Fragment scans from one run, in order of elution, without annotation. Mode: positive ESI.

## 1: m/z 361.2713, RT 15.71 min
1. 117.0741/82
2. 119.0224/147
3. 129.1012/118
4. 131.0176/124
5. 133.0023/84
6. 147.1159/58
7. 157.1249/134
8. 159.1275/83
9. 161.0847/91
10. 163.1373/55
11. 171.0488/124
12. 173.1651/64
13. 175.1431/86
14. 185.1367/140
15. 187.1918/74
16. 189.0363/75
17. 197.0308/61
18. 199.1255/122
19. 201.0481/111
20. 203.1837/620
21. 213.1750/82
22. 241.1836/72
23. 259.1480/371
24. 269.1734/999
25. 271.1969/80
26. 287.2620/148
27. 301.1125/75
28. 343.2858/141

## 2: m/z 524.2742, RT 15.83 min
1. 163.9424/59
2. 383.2071/42
3. 401.2489/57
4. 463.2206/286
5. 481.1902/999
6. 482.1407/37
7. 506.2975/125

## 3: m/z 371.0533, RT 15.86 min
1. 128.9931/52
2. 147.1654/33
3. 195.0497/77
4. 241.2240/58
5. 259.1488/216
6. 295.0262/43
7. 311.1719/84
8. 329.0309/248
9. 353.1568/133
10. 354.4111/40
11. 355.0745/999

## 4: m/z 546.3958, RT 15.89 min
1. 104.1065/492
2. 105.1098/172
3. 121.0641/198
4. 133.0852/517
5. 147.0794/66
6. 165.0900/202
7. 167.9788/88
8. 177.1110/104
9. 184.0722/999
10. 185.0757/329
11. 185.9886/39
12. 186.0764/234
13. 209.1159/95
14. 247.2041/220
15. 291.2301/397
16. 403.2301/78
17. 472.2044/36
18. 485.2013/78
19. 503.2111/46
20. 528.3323/89

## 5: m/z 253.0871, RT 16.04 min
1. 123.0775/30
2. 138.0652/215
3. 154.1750/34
4. 168.9966/45
5. 175.2069/48
6. 178.1784/126
7. 193.0713/97
8. 194.1963/52
9. 195.1577/98
10. 196.1122/599
11. 207.2538/66
12. 209.0683/32
13. 210.7960/322
14. 217.0770/76
15. 235.1749/999
16. 236.1043/335

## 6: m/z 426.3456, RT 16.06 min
1. 135.0144/348
2. 157.0028/332
3. 159.0604/337
4. 180.0949/477
5. 190.1535/478
6. 191.1155/247
7. 207.0860/266
8. 245.2742/999
9. 246.2813/651
10. 247.1551/558
11. 255.1227/268
12. 257.1283/329
13. 263.2018/293
14. 264.1777/917
15. 265.2251/546
16. 269.2178/472
17. 271.1707/550
18. 282.2384/274
19. 285.1551/303
20. 297.1147/402
21. 311.1346/545
22. 345.0339/244
23. 363.1975/241
24. 366.3149/968
25. 367.3356/849
26. 408.2350/954
27. 409.2125/672
28. 417.6873/249

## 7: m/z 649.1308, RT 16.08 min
1. 262.0938/39
2. 407.3361/38
3. 445.3358/31
4. 533.3294/55
5. 543.5201/38
6. 546.1505/98
7. 549.3931/51
8. 555.3876/37
9. 588.4561/116
10. 589.3201/163
11. 590.5616/63
12. 591.4153/36
13. 597.7030/136
14. 598.3649/63
15. 604.0621/999
16. 604.9878/66
17. 613.5101/31
18. 627.0660/37
19. 631.3739/180
20. 632.4785/76
21. 640.6894/67

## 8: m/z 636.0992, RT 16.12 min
1. 171.9937/419
2. 576.0300/999
3. 577.0671/40
4. 618.1406/328
5. 619.0999/209

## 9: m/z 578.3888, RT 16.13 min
1. 356.7253/65
2. 515.3817/35
3. 518.3100/74
4. 519.1855/52
5. 520.3504/999
6. 526.5529/128
7. 533.6234/97
8. 535.2041/104
9. 537.4551/43
10. 542.2009/51
11. 546.2625/36
12. 548.3881/35
13. 558.2931/36
14. 560.3475/260
15. 561.2411/82

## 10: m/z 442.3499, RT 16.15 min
1. 104.1028/171
2. 125.0928/82
3. 137.1162/137
4. 144.8832/310
5. 163.0891/135
6. 184.0482/209
7. 227.1497/271
8. 239.1475/727
9. 245.2183/127
10. 263.2095/99
11. 270.2580/367
12. 271.1429/503
13. 281.3063/92
14. 289.2742/76
15. 307.3437/181
16. 315.1840/84
17. 319.1993/240
18. 363.2056/92
19. 379.3827/143
20. 382.2583/88
21. 383.3034/587
22. 384.3422/103
23. 396.3292/83
24. 397.2542/999
25. 398.4500/79
26. 424.2330/688
27. 425.3527/251
28. 433.6759/197

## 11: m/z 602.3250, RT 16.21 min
1. 483.2624/37
2. 499.2441/43
3. 502.9173/103
4. 528.1976/37
5. 542.2938/999
6. 543.2733/104
7. 544.2786/58
8. 550.2621/46
9. 584.2835/105
10. 585.4613/44

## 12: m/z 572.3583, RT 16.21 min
1. 184.0721/999
2. 185.0756/159
3. 186.0764/101

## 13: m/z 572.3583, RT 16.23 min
1. 183.9509/999
2. 185.0260/212
3. 185.9768/141
4. 520.3138/43
5. 554.3225/837
6. 555.4709/64

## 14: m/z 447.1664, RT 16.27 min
1. 99.0967/113
2. 141.1133/409
3. 159.0264/48
4. 215.0761/66
5. 223.1313/106
6. 241.1949/96
7. 253.2599/74
8. 258.9896/189
9. 269.1668/41
10. 271.0870/193
11. 279.1208/238
12. 289.1740/618
13. 307.1393/152
14. 335.1141/999
15. 336.2144/46
16. 343.0274/39
17. 364.8072/46
18. 387.2412/100
19. 388.2475/239
20. 389.1867/802
21. 389.9174/55
22. 391.0607/638
23. 392.2353/52
24. 415.3933/45
25. 429.3703/104
26. 430.3358/149
27. 431.0438/871
28. 432.0675/70

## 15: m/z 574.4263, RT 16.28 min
1. 93.0961/37
2. 104.1064/619
3. 120.0735/38
4. 121.0639/143
5. 133.0851/305
6. 135.1505/39
7. 147.0788/61
8. 165.0902/208
9. 177.1108/111
10. 184.0720/804
11. 185.0757/262
12. 186.0762/243
13. 196.8512/41
14. 209.1169/75
15. 247.2039/139
16. 258.8858/42
17. 272.1048/41
18. 291.2305/214
19. 315.3678/41
20. 335.1640/45
21. 389.3004/48
22. 391.2428/244
23. 403.2310/56
24. 433.8232/42
25. 463.2163/66
26. 515.2352/999
27. 528.2391/56
28. 555.1184/46

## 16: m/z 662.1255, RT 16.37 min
1. 104.1065/999
2. 133.0848/234
3. 138.0202/49
4. 143.1366/55
5. 177.1112/91
6. 184.0717/311
7. 198.1105/207
8. 203.0061/130
9. 238.1171/62
10. 247.8270/57
11. 262.0805/141
12. 324.1151/59
13. 325.9989/172
14. 351.3806/68
15. 363.8830/55
16. 414.8353/59
17. 433.6899/58
18. 483.2443/959
19. 542.3211/219
20. 559.1751/153
21. 646.2989/59

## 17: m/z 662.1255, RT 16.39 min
1. 320.8966/72
2. 326.1064/92
3. 382.0643/104
4. 411.3232/44
5. 477.4151/57
6. 520.3639/57
7. 521.2971/269
8. 521.9781/63
9. 541.2426/54
10. 542.2941/999
11. 543.2378/165
12. 544.2413/46
13. 558.2515/153
14. 559.1909/242
15. 570.3453/45
16. 584.5530/63
17. 585.3932/125
18. 588.2666/56
19. 590.6591/320
20. 591.3287/280
21. 599.2028/46
22. 602.3596/137
23. 603.2298/118
24. 604.3977/52
25. 610.7627/100
26. 644.2708/226
27. 645.4382/295
28. 652.9393/73

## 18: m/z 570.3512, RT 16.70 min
1. 184.0169/500
2. 552.3259/999
3. 553.3723/256

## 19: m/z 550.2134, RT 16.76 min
1. 104.1066/38
2. 120.9654/426
3. 145.9970/50
4. 149.0437/85
5. 164.0073/676
6. 184.0722/88
7. 195.0016/34
8. 221.0828/231
9. 225.0410/110
10. 239.0933/161
11. 281.0487/39
12. 295.1016/92
13. 299.0597/80
14. 353.2311/51
15. 369.1193/60
16. 387.2872/646
17. 409.2689/531
18. 427.2796/35
19. 489.2224/299
20. 507.2437/999

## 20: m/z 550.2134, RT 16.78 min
1. 163.9536/84
2. 221.0087/168
3. 295.0843/91
4. 369.1774/144
5. 409.3790/66
6. 427.2490/64
7. 443.1384/100
8. 489.2342/284
9. 507.2182/999
10. 508.3016/37
11. 532.4025/147
12. 533.1541/384
13. 541.5535/40

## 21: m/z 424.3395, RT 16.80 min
1. 109.0770/125
2. 144.1060/115
3. 149.1570/119
4. 151.0339/146
5. 157.0751/179
6. 161.1152/155
7. 163.1637/121
8. 165.2131/127
9. 167.0027/112
10. 175.1446/248
11. 179.1460/244
12. 193.1559/204
13. 207.1503/122
14. 227.1660/116
15. 241.0625/234
16. 245.1684/999
17. 255.1676/275
18. 263.1960/522
19. 267.1436/167
20. 269.2026/309
21. 281.2032/230
22. 283.1183/273
23. 295.1491/287
24. 309.2546/209
25. 361.2361/152
26. 365.2462/736
27. 406.2996/186
28. 407.4128/283

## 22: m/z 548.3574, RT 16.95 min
1. 184.0722/999
2. 185.0758/351
3. 186.0764/242
4. 530.3479/33
5. 548.3578/40

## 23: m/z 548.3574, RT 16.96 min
1. 183.9667/735
2. 184.9791/326
3. 185.9572/201
4. 528.3589/47
5. 530.3193/999
6. 531.2859/64

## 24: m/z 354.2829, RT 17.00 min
1. 103.0405/999
2. 175.0267/654
3. 267.0325/38
4. 336.1850/81
5. 337.1891/324

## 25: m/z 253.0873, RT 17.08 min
1. 138.1108/201
2. 178.1466/158
3. 193.1302/64
4. 194.2153/53
5. 195.0754/126
6. 196.1505/525
7. 207.1901/54
8. 211.1187/208
9. 217.2054/71
10. 235.1752/999
11. 236.2376/242

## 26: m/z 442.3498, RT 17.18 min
1. 144.9624/33
2. 183.9767/367
3. 184.8111/35
4. 242.0591/117
5. 270.1836/39
6. 271.1717/265
7. 365.3657/33
8. 381.1359/35
9. 382.0072/37
10. 383.2717/69
11. 397.2699/999
12. 398.1798/100
13. 424.1163/426
14. 425.3314/66

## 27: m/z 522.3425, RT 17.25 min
1. 104.1065/364
2. 105.1097/107
3. 184.0721/999
4. 185.0756/309
5. 186.0763/227
6. 504.3331/58
7. 522.3444/72

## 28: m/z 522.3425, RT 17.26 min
1. 184.0312/269
2. 184.9942/84
3. 186.0559/53
4. 504.3214/999
5. 505.1373/116

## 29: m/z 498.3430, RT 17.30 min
1. 104.1065/55
2. 184.0722/999
3. 185.0758/395
4. 186.0764/289
5. 480.3325/34

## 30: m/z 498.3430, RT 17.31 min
1. 184.0032/736
2. 184.9739/348
3. 185.9982/274
4. 478.3195/34
5. 480.3383/999

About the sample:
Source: Mus musculus
Preparation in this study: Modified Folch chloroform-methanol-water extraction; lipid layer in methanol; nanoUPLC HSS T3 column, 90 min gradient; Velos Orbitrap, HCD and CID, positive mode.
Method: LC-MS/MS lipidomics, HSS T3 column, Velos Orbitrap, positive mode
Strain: C57BL/6J
Material: lung
Title: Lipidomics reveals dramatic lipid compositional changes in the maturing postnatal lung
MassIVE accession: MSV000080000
